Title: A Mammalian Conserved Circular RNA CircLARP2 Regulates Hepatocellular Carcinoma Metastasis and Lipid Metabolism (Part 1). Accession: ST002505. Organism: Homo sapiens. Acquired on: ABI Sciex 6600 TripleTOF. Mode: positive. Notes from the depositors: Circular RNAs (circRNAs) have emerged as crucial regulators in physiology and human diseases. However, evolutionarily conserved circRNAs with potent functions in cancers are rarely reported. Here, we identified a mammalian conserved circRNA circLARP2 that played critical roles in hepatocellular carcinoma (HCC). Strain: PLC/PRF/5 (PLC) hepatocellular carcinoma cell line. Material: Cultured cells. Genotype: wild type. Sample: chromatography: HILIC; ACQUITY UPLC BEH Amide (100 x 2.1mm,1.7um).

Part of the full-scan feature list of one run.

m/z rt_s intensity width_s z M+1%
869.755 1063 2.3e7 8 1 57
523.471 1063 1.7e7 14 1 47
677.549 1063 1.1e7 6 1 63
974.907 1063 9.0e6 6 1 61
637.554 1063 9.0e6 5 1 45
948.889 1063 5.9e6 15 1 63
873.789 1063 4.1e6 3 - -
645.580 1063 3.8e6 6 1 55
822.752 1063 3.3e6 16 - -
618.582 1063 2.3e6 6 - -
817.763 1063 2.4e7 6 1 59
791.747 1063 1.5e7 6 1 64
841.753 1063 6.6e6 7 - -
960.836 1063 6.4e6 4 1 50
937.758 1063 4.4e6 6 1 61
1000.924 1063 3.8e6 16 - -
829.702 1063 3.3e6 4 - -
1712.530 1063 3.0e6 3 1 92
813.686 1063 2.3e6 8 - -
943.798 1063 2.0e6 6 - -
1006.877 1064 2.8e7 6 1 69
649.518 1064 2.5e7 5 1 51
908.810 1064 1.8e7 5 1 62
911.747 1064 6.4e6 6 1 72
939.774 1064 5.0e6 6 1 77
1001.928 1064 4.0e6 6 - -
765.731 1064 2.8e6 5 - -
269.211 1064 2.4e6 8 - -
782.758 1064 1.7e7 6 1 67
623.502 1064 1.1e7 5 1 47
620.566 1064 3.8e6 7 - -
1681.556 1064 3.1e6 3 1 114
251.200 1064 2.2e6 4 - -
279.231 1064 1.9e6 8 - -
813.729 1065 2.4e7 6 1 57
888.837 1065 1.6e7 6 1 76
865.762 1065 1.4e7 6 1 67
643.565 1065 1.2e7 5 1 34
1032.894 1065 1.0e7 6 1 72
787.713 1065 5.0e6 5 1 54
522.355 1065 2.1e6 6 - -
589.518 1066 3.0e7 7 1 42
627.533 1066 1.6e7 8 1 52
843.779 1066 1.2e7 7 1 65
962.851 1066 1.2e7 7 1 66
760.584 1066 5.5e6 98 - -
924.836 1066 5.3e6 9 1 62
915.775 1066 5.2e6 9 - -
947.801 1066 4.3e6 6 1 72
615.534 1066 2.9e6 6 1 45
966.827 1066 2.4e6 2 - -
563.504 1067 2.6e7 8 1 37
653.549 1067 1.9e7 6 1 49
679.565 1067 1.6e7 4 1 48
846.789 1067 1.2e7 4 1 66
968.862 1067 1.1e7 5 1 78
872.805 1067 7.1e6 6 1 57
383.366 1067 5.9e6 3 - -
695.575 1067 5.8e6 4 - -
851.744 1067 2.0e6 2 - -
786.600 1067 1.8e6 3 - -
1324.186 1067 1.5e7 3 1 103
887.824 1067 1.2e7 7 - -
820.774 1067 7.8e6 4 1 57
537.486 1067 5.8e6 9 1 49
898.821 1067 3.5e6 6 - -
615.569 1067 2.9e6 7 - -
950.851 1067 2.1e6 6 - -
912.836 1068 2.3e7 13 1 53
613.554 1068 1.3e7 4 1 32
696.663 1068 8.9e6 8 1 39
591.568 1068 8.6e6 4 1 58
663.453 1068 6.3e6 210 1 56
381.351 1068 5.0e6 4 - -
367.335 1068 3.6e6 10 - -
664.610 1068 3.4e6 4 - -
758.679 1068 1.9e6 4 - -
273.257 1069 3.0e7 6 1 24
229.195 1069 2.9e7 6 1 19
959.880 1069 2.7e7 10 - -
203.179 1069 2.6e7 5 1 23
233.226 1069 2.5e7 6 1 22
201.163 1069 2.5e7 6 1 19
247.242 1069 2.4e7 6 1 24
219.210 1069 2.2e7 5 - -
217.195 1069 1.9e7 6 1 18
261.257 1069 1.7e7 5 - -
313.288 1069 1.7e7 6 1 25
1302.206 1069 1.4e7 6 1 116
651.606 1069 1.2e7 6 1 50
245.226 1069 1.1e7 6 1 20
285.257 1069 1.0e7 5 1 19
1277.193 1069 9.9e6 4 1 41
1346.253 1069 9.5e6 7 - -
205.195 1069 9.0e6 5 - -
327.304 1069 8.9e6 5 - -
221.226 1069 7.8e6 6 - -
255.210 1069 7.8e6 4 - -
271.241 1069 6.6e6 6 - -
207.210 1069 6.4e6 7 - -
235.242 1069 5.8e6 6 - -
301.288 1069 5.2e6 11 - -
241.195 1069 5.0e6 3 - -
663.607 1069 4.0e6 4 - -
386.378 1069 3.7e6 3 - -
231.210 1069 3.7e6 4 - -
299.273 1070 1.0e7 5 1 29
217.908 1070 3.2e6 5 - -
909.843 1070 3.0e6 8 - -
575.539 1071 1.5e7 6 1 44
737.694 1071 6.6e6 6 - -
1014.940 1071 3.7e6 9 - -
951.776 1071 3.6e6 9 - -
805.762 1071 3.4e6 6 - -
831.778 1071 2.8e6 6 - -
848.805 1072 2.3e7 7 1 55
694.648 1072 1.6e7 6 1 63
642.617 1072 1.1e7 6 1 56
659.596 1072 9.3e6 11 - -
634.581 1072 9.1e6 6 - -
1276.190 1072 6.9e6 6 - -
922.828 1072 4.8e6 7 - -
578.559 1072 3.0e6 8 - -
1298.169 1072 2.7e6 9 - -
341.304 1072 2.3e6 8 - -
822.790 1072 2.1e7 6 1 59
1267.201 1072 1.2e7 4 1 101
974.907 1072 6.8e6 9 - -
1347.255 1072 5.0e6 9 - -
895.807 1072 4.8e6 13 1 71
921.824 1072 4.6e6 7 - -
796.773 1072 4.0e6 5 1 82
626.521 1072 3.8e6 6 - -
217.912 1072 3.4e6 14 - -
523.507 1073 1.6e7 6 1 46
720.664 1073 1.1e7 5 1 52
1345.248 1073 1.0e7 7 - -
639.570 1073 7.5e6 8 1 57
988.924 1073 6.4e6 9 1 92
925.760 1073 5.9e6 8 1 57
899.744 1073 3.5e6 7 - -
935.802 1074 2.7e7 10 1 44
657.581 1074 2.0e7 6 1 59
938.850 1074 1.7e7 21 1 76
699.603 1074 6.1e6 4 - -
962.907 1074 5.2e6 9 1 71
827.746 1074 3.3e6 5 - -
761.587 1074 2.5e6 44 - -
987.910 1074 2.3e6 3 - -
746.679 1074 2.9e7 4 1 60
857.755 1074 8.2e6 5 1 66
961.818 1074 7.0e6 4 - -
266.284 1074 5.1e6 4 - -
813.686 1074 2.1e6 3 - -
865.761 1075 2.2e7 4 1 66
240.268 1075 1.6e7 4 1 13
751.635 1075 1.4e7 4 1 50
1307.233 1075 7.2e6 3 1 83
1333.247 1075 5.6e6 3 1 78
1032.894 1075 3.9e6 4 1 94
367.284 1075 3.6e6 3 - -
683.595 1075 3.3e6 4 - -
632.632 1075 3.3e6 6 - -
726.624 1075 2.5e6 3 - -
1015.943 1075 2.3e6 3 - -
982.877 1076 2.9e7 7 1 78
383.366 1076 2.8e7 4 1 31
839.745 1076 2.0e7 4 1 66
866.814 1076 2.0e7 8 1 64
629.549 1076 1.9e7 8 1 51
808.774 1076 1.6e7 4 1 67
1008.893 1076 1.5e7 8 1 75
891.778 1076 6.6e6 3 - -
813.728 1076 5.8e6 4 1 42
1006.878 1076 3.6e6 3 1 91
601.554 1076 3.0e6 4 - -
926.853 1076 2.9e6 9 - -
917.791 1076 1.8e6 3 - -
772.695 1076 2.4e7 4 1 51
777.651 1076 1.2e7 3 1 51
897.785 1076 1.0e7 7 1 62
565.518 1076 6.3e6 13 - -
1011.909 1076 3.1e6 4 - -
1002.939 1076 2.5e6 3 - -
786.600 1076 2.2e6 32 - -
972.889 1077 1.7e7 6 1 56
893.790 1077 1.2e7 8 1 72
1034.908 1077 1.1e7 6 1 85
949.815 1077 1.1e7 5 1 62
964.867 1077 9.0e6 8 - -
687.603 1077 6.6e6 7 1 62
665.586 1077 2.3e6 7 - -
645.580 1078 2.8e7 5 1 48
591.534 1078 2.4e7 13 1 46
970.878 1078 2.3e7 7 1 70
617.549 1078 1.8e7 9 1 56
923.800 1078 1.6e7 7 1 72
593.549 1078 1.6e7 7 1 52
871.811 1078 1.3e7 6 1 55
916.869 1078 1.3e7 9 1 71
